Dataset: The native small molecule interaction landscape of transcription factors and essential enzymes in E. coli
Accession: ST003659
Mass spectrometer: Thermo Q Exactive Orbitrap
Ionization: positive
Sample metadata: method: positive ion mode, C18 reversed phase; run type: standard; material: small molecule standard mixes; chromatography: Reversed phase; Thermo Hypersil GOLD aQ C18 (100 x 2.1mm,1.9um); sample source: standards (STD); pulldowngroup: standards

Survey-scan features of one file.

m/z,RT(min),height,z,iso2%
267.158,4.25,1.2e5,-,-
465.205,4.25,1.2e5,-,-
313.238,4.25,7.3e4,-,-
429.228,4.25,6.8e4,-,-
163.148,4.25,6.4e4,-,-
224.201,4.25,6.1e4,-,-
273.185,4.25,4.6e4,-,-
192.175,4.25,4.5e4,-,-
289.217,4.25,4.4e4,-,-
337.181,4.25,4.2e4,-,-
258.207,4.25,3.7e4,-,-
227.165,4.25,3.6e4,-,-
443.265,4.25,3.4e4,-,-
345.137,4.25,3.0e4,-,-
363.179,4.27,2.6e5,-,-
395.116,4.27,2.1e5,1,-
358.223,4.27,1.4e5,-,-
460.290,4.27,9.1e4,1,-
287.162,4.27,6.0e4,-,-
263.201,4.27,5.8e4,-,-
341.197,4.27,3.9e4,-,-
427.142,4.27,3.8e4,-,-
513.234,4.29,2.6e5,1,-
317.212,4.29,2.2e5,-,-
252.124,4.29,1.3e5,-,-
269.212,4.29,1.0e5,-,-
371.152,4.29,3.7e4,-,-
241.108,4.29,3.4e4,-,-
170.090,4.29,3.4e4,-,-
186.222,4.29,3.0e4,-,-
369.228,4.29,3.0e4,-,-
283.227,4.29,2.9e4,-,-
391.475,4.29,2.8e4,-,-
331.191,4.30,3.4e5,1,-
207.138,4.30,1.9e5,-,-
253.180,4.30,1.5e5,-,-
357.204,4.30,9.9e4,-,-
432.239,4.30,7.9e4,-,-
435.148,4.30,7.4e4,-,-
197.118,4.30,6.4e4,-,-
172.170,4.30,5.3e4,-,-
289.180,4.30,4.8e4,-,-
339.216,4.30,4.2e4,-,-
281.139,4.30,3.5e4,-,-
335.222,4.32,2.4e5,1,-
239.163,4.32,8.9e4,-,-
181.086,4.32,7.1e4,-,-
437.195,4.32,6.9e4,-,-
515.138,4.32,5.3e4,-,-
201.164,4.32,5.1e4,-,-
353.195,4.32,4.4e4,-,-
372.255,4.32,3.4e4,-,-
441.210,4.32,3.2e4,-,-
400.286,4.34,2.6e5,1,-
167.071,4.34,2.0e5,-,-
235.097,4.34,1.9e5,-,-
219.175,4.34,1.7e5,-,-
315.157,4.34,1.0e5,-,-
272.259,4.34,7.1e4,-,-
295.027,4.34,6.5e4,-,-
393.101,4.34,6.2e4,-,-
281.211,4.34,5.3e4,-,-
606.350,4.34,5.1e4,-,-
206.191,4.34,4.1e4,-,-
383.152,4.34,4.0e4,-,-
313.201,4.34,3.9e4,-,-
241.056,4.36,1.3e5,-,-
251.165,4.36,6.7e4,-,-
233.154,4.36,6.0e4,-,-
248.213,4.36,4.1e4,-,-
275.201,4.36,3.1e4,-,-
590.355,4.38,4.7e4,-,-
228.196,4.38,4.0e4,-,-
183.175,4.38,3.7e4,-,-
347.184,4.40,1.3e5,-,-
269.139,4.40,9.9e4,-,-
451.234,4.40,8.9e4,-,-
271.133,4.40,6.9e4,-,-
473.216,4.40,6.8e4,-,-
505.153,4.40,6.3e4,-,-
425.127,4.40,4.9e4,-,-
165.091,4.41,2.0e5,-,-
243.136,4.41,1.4e5,-,-
221.154,4.41,1.4e5,-,-
282.207,4.41,9.3e4,-,-
211.169,4.41,6.6e4,-,-
391.195,4.41,6.3e4,-,-
321.079,4.41,6.1e4,-,-
385.132,4.41,5.2e4,-,-
243.196,4.41,3.2e4,-,-
211.097,4.41,3.1e4,-,-
306.291,4.43,2.7e5,1,-
297.186,4.43,7.0e4,-,-
273.205,4.45,2.5e5,-,-
331.121,4.45,2.1e5,-,-
281.173,4.45,1.7e5,-,-
287.222,4.45,1.5e5,-,-
259.191,4.45,1.4e5,-,-
301.180,4.45,1.2e5,-,-
313.110,4.45,1.1e5,-,-
191.180,4.45,1.1e5,-,-
345.136,4.45,9.2e4,-,-
221.190,4.45,8.8e4,-,-
310.202,4.45,7.5e4,-,-
370.238,4.45,5.9e4,-,-
327.126,4.45,5.7e4,-,-
295.100,4.45,5.0e4,-,-
397.168,4.45,4.2e4,-,-
263.094,4.47,2.7e5,-,-
620.364,4.47,1.2e5,-,-
277.110,4.47,1.2e5,-,-
430.889,4.47,8.8e4,-,-
299.201,4.49,2.6e5,1,80
271.227,4.49,4.0e4,-,-
223.064,4.50,2.7e5,-,-
604.369,4.50,9.6e4,-,-
241.038,4.50,7.2e4,-,-
239.058,4.50,5.2e4,-,-
369.012,4.50,4.8e4,-,-
363.264,4.52,3.9e5,-,-
789.249,4.52,3.4e5,1,-
711.306,4.52,3.2e5,-,-
317.247,4.52,3.1e5,-,-
687.328,4.52,2.9e5,-,-
330.136,4.52,2.7e5,1,51
209.153,4.52,2.5e5,-,-
367.209,4.52,2.4e5,-,-
431.139,4.52,2.3e5,-,-
328.135,4.52,2.3e5,-,-
360.161,4.52,2.2e5,-,-
526.037,4.52,2.2e5,-,-
779.220,4.52,2.1e5,-,-
550.082,4.52,2.1e5,-,-
359.240,4.52,2.1e5,-,-
388.179,4.52,2.0e5,-,-
422.126,4.52,2.0e5,-,-
399.146,4.52,1.9e5,-,-
417.345,4.52,1.9e5,-,-
386.181,4.52,1.8e5,-,-
426.175,4.52,1.8e5,-,-
362.170,4.52,1.8e5,-,-
459.134,4.52,1.8e5,-,-
327.216,4.52,1.7e5,-,-
404.191,4.52,1.6e5,-,-
440.113,4.52,1.5e5,-,-
324.214,4.52,1.4e5,-,-
356.162,4.52,1.4e5,-,-
369.139,4.52,1.3e5,-,-
153.496,4.52,1.3e5,-,-
520.094,4.52,1.2e5,-,-
225.043,4.52,1.2e5,-,-
531.064,4.52,1.2e5,-,-
725.300,4.52,1.2e5,-,-
345.227,4.52,1.2e5,-,-
502.083,4.52,1.1e5,-,-
356.152,4.52,1.1e5,-,-
281.051,4.52,1.1e5,-,-
348.126,4.52,1.1e5,-,-
540.052,4.52,1.0e5,-,-
388.141,4.52,9.8e4,-,-
534.071,4.52,8.4e4,-,-
528.035,4.52,7.9e4,-,-
312.163,4.52,7.8e4,-,-
508.027,4.52,7.7e4,-,-
311.221,4.52,6.9e4,-,-
365.231,4.52,6.7e4,-,-
576.099,4.52,6.6e4,-,-
287.201,4.52,5.2e4,-,-
423.273,4.52,4.7e4,-,-
797.954,4.52,4.7e4,-,-
173.961,4.54,1.9e5,-,-
327.077,4.54,1.8e5,-,-
443.183,4.54,1.4e5,-,-
516.060,4.54,8.0e4,-,-
353.251,4.54,7.5e4,-,-
203.143,4.54,5.4e4,-,-
379.247,4.54,4.9e4,-,-
365.269,4.54,4.8e4,-,-
349.237,4.54,4.7e4,-,-
752.910,4.54,4.4e4,-,-
199.217,4.55,3.2e5,-,-
161.096,4.55,1.6e5,-,-
203.106,4.55,1.6e5,-,-
159.117,4.55,1.4e5,-,-
346.273,4.55,1.2e5,-,-
278.247,4.55,1.0e5,-,-
263.164,4.55,1.0e5,-,-
223.206,4.55,8.6e4,-,-
185.132,4.55,8.3e4,-,-
333.115,4.55,7.4e4,-,-
161.132,4.55,7.1e4,-,-
197.132,4.55,6.8e4,-,-
189.127,4.55,6.2e4,-,-
299.162,4.55,6.1e4,-,-
343.303,4.55,4.9e4,-,-
431.171,4.57,3.9e5,1,-
273.221,4.57,3.8e5,1,-
437.152,4.57,3.6e5,1,28
488.186,4.57,3.0e5,1,-
393.245,4.57,2.9e5,-,-
431.210,4.57,2.8e5,-,-
277.180,4.57,2.7e5,-,-
413.161,4.57,2.5e5,-,-
423.138,4.57,2.5e5,1,-
156.537,4.57,2.5e5,-,-
239.179,4.57,2.5e5,-,-
493.170,4.57,2.4e5,-,-
399.184,4.57,2.4e5,-,-
253.195,4.57,2.2e5,-,-
215.179,4.57,2.1e5,-,-
233.190,4.57,1.9e5,-,-
201.164,4.57,1.8e5,-,-
339.251,4.57,1.6e5,-,-
435.205,4.57,1.6e5,-,-
561.086,4.57,1.5e5,1,-
474.170,4.57,1.5e5,-,-
360.289,4.57,1.5e5,-,-
257.189,4.57,1.4e5,-,-
271.205,4.57,1.3e5,-,-
177.127,4.57,1.2e5,-,-
173.132,4.57,1.2e5,-,-
245.190,4.57,1.2e5,-,-
241.158,4.57,1.1e5,-,-
460.190,4.57,1.1e5,-,-
265.216,4.57,1.0e5,-,-
455.226,4.57,9.9e4,-,-
401.217,4.57,9.9e4,-,-
213.163,4.57,9.3e4,-,-
171.117,4.57,9.0e4,-,-
189.164,4.57,8.4e4,-,-
379.119,4.57,8.4e4,-,-
229.158,4.57,8.3e4,-,-
442.180,4.57,8.0e4,-,-
341.141,4.57,7.6e4,-,-
223.148,4.57,7.4e4,-,-
215.143,4.57,7.3e4,-,-
199.148,4.57,7.0e4,-,-
421.255,4.57,6.7e4,-,-
207.174,4.57,6.6e4,-,-
187.148,4.57,6.1e4,-,-
331.226,4.57,5.9e4,-,-
413.266,4.57,5.6e4,-,-
353.232,4.57,5.5e4,-,-
269.190,4.57,4.9e4,-,-
347.221,4.57,4.8e4,-,-
305.211,4.57,4.4e4,-,-
165.127,4.57,4.2e4,-,-
246.862,4.58,1.7e5,-,-
296.221,4.58,1.5e5,-,-
359.151,4.58,1.2e5,-,-
353.187,4.58,1.1e5,-,-
313.216,4.58,1.1e5,-,-
291.159,4.58,9.4e4,-,-
351.216,4.58,8.4e4,-,-
353.105,4.58,8.4e4,-,-
545.114,4.58,7.9e4,-,-
298.274,4.58,7.6e4,-,-
335.093,4.58,7.2e4,-,-
175.148,4.58,7.0e4,-,-
329.211,4.58,7.0e4,-,-
191.143,4.58,6.3e4,-,-
276.910,4.58,6.0e4,-,-
367.120,4.58,5.9e4,-,-
283.226,4.58,5.6e4,-,-
157.101,4.58,5.3e4,-,-
231.174,4.58,5.0e4,-,-
205.158,4.58,4.8e4,-,-
446.188,4.58,4.7e4,-,-
371.227,4.58,4.6e4,-,-
277.917,4.58,4.3e4,-,-
283.132,4.60,3.4e5,1,-
319.078,4.60,2.0e5,-,-
277.216,4.60,7.3e4,-,-
239.164,4.60,5.4e4,-,-
205.195,4.60,4.1e4,-,-
239.201,4.62,6.1e4,-,-
251.164,4.62,5.2e4,-,-
493.281,4.63,1.0e5,-,-
316.284,4.63,7.1e4,-,-
474.304,4.63,5.8e4,-,-
263.201,4.63,4.9e4,-,-
266.958,4.65,1.3e5,-,-
219.138,4.65,1.3e5,-,-
327.253,4.65,1.3e5,-,-
365.104,4.65,9.4e4,-,-
321.115,4.65,8.2e4,-,-
431.155,4.65,8.1e4,-,-
367.246,4.65,6.8e4,-,-
351.089,4.65,6.3e4,-,-
327.125,4.65,5.4e4,-,-
308.900,4.65,4.0e4,-,-
363.052,4.65,3.6e4,-,-
272.258,4.67,2.3e5,-,-
287.222,4.67,1.7e5,-,-
254.248,4.67,1.4e5,-,-
345.136,4.67,1.4e5,-,-
362.326,4.68,2.6e5,1,-
317.284,4.68,1.2e5,-,-
219.602,4.68,9.4e4,-,-
332.296,4.68,6.5e4,-,-
254.843,4.68,6.5e4,-,-
193.159,4.68,6.4e4,-,-
335.240,4.68,5.3e4,-,-
307.226,4.68,5.3e4,-,-
314.855,4.68,4.5e4,-,-
361.445,4.68,4.5e4,-,-
317.104,4.68,4.1e4,-,-
272.184,4.68,3.7e4,-,-
183.138,4.68,3.6e4,-,-
159.013,4.68,3.5e4,-,-
175.112,4.68,3.1e4,-,-
375.195,4.70,2.9e5,1,-
263.143,4.70,2.4e5,-,-
559.186,4.70,2.3e5,-,-
579.282,4.70,2.2e5,-,-
501.112,4.70,1.9e5,-,-
277.158,4.70,1.9e5,-,-
355.190,4.70,1.9e5,-,-
575.149,4.70,1.8e5,-,-
406.352,4.70,1.5e5,-,-
375.153,4.70,1.3e5,-,-
605.182,4.70,1.3e5,-,-
310.089,4.70,1.1e5,-,-
357.143,4.70,1.1e5,-,-
275.142,4.70,1.1e5,-,-
297.184,4.70,1.0e5,-,-
539.173,4.70,1.0e5,-,-
309.242,4.70,6.4e4,-,-
351.195,4.70,6.1e4,-,-
341.232,4.70,5.8e4,-,-
225.112,4.70,5.6e4,-,-
309.907,4.70,5.6e4,-,-
331.190,4.70,5.5e4,-,-
160.990,4.70,5.0e4,-,-
155.107,4.70,3.5e4,-,-
282.221,4.70,3.3e4,-,-
299.221,4.70,3.1e4,-,-
401.140,4.72,1.1e5,-,-
390.989,4.72,8.4e4,-,-
175.038,4.72,7.4e4,-,-
225.185,4.72,6.5e4,-,-
381.225,4.72,5.9e4,-,-
377.268,4.72,4.5e4,-,-
169.122,4.72,3.8e4,-,-
329.177,4.72,3.8e4,-,-
280.235,4.72,3.7e4,-,-
289.216,4.72,3.7e4,-,-
350.287,4.72,3.6e4,-,-
154.956,4.72,3.6e4,-,-
319.226,4.73,3.1e5,1,-
355.266,4.73,1.6e5,1,-
335.055,4.73,1.4e5,-,-
288.253,4.73,1.4e5,-,-
240.232,4.73,1.4e5,-,-
343.295,4.73,1.3e5,-,-
426.967,4.73,1.2e5,-,-
450.379,4.73,1.2e5,-,-
634.379,4.73,1.2e5,-,-
421.021,4.73,1.0e5,-,-
319.303,4.73,9.6e4,-,-
727.050,4.73,7.1e4,-,-
726.045,4.73,6.5e4,-,-
336.063,4.73,5.5e4,-,-
299.295,4.73,4.6e4,-,-
327.202,4.73,4.0e4,-,-
429.248,4.73,3.9e4,-,-
273.258,4.75,2.1e5,-,-
339.229,4.75,1.2e5,-,-
385.683,4.75,1.1e5,-,-
323.220,4.75,9.5e4,-,-
494.405,4.75,7.1e4,-,-
244.228,4.75,5.7e4,-,-
752.909,4.75,4.2e4,-,-
299.238,4.75,3.8e4,-,-
263.095,4.75,3.8e4,-,-
283.189,4.75,3.1e4,-,-
269.247,4.77,2.1e5,-,-
288.270,4.77,1.2e5,-,-
608.488,4.77,8.2e4,-,-
381.262,4.77,6.7e4,-,-
291.231,4.77,5.7e4,-,-
318.262,4.77,4.5e4,-,-
244.264,4.78,3.8e5,1,-
267.172,4.78,7.8e4,-,-
242.248,4.78,6.4e4,-,-
337.273,4.78,6.0e4,-,-
305.210,4.78,3.3e4,-,-
177.091,4.78,3.1e4,-,-
310.201,4.80,7.1e4,-,-
230.339,4.80,5.9e4,-,-
303.126,4.80,5.7e4,-,-
223.096,4.80,5.7e4,-,-
247.169,4.80,5.6e4,-,-
393.262,4.80,5.6e4,-,-
323.240,4.80,4.9e4,-,-
413.198,4.80,3.9e4,-,-
170.096,4.80,3.7e4,-,-
258.279,4.82,3.4e5,1,-
313.143,4.82,1.3e5,-,-
209.190,4.82,1.3e5,-,-
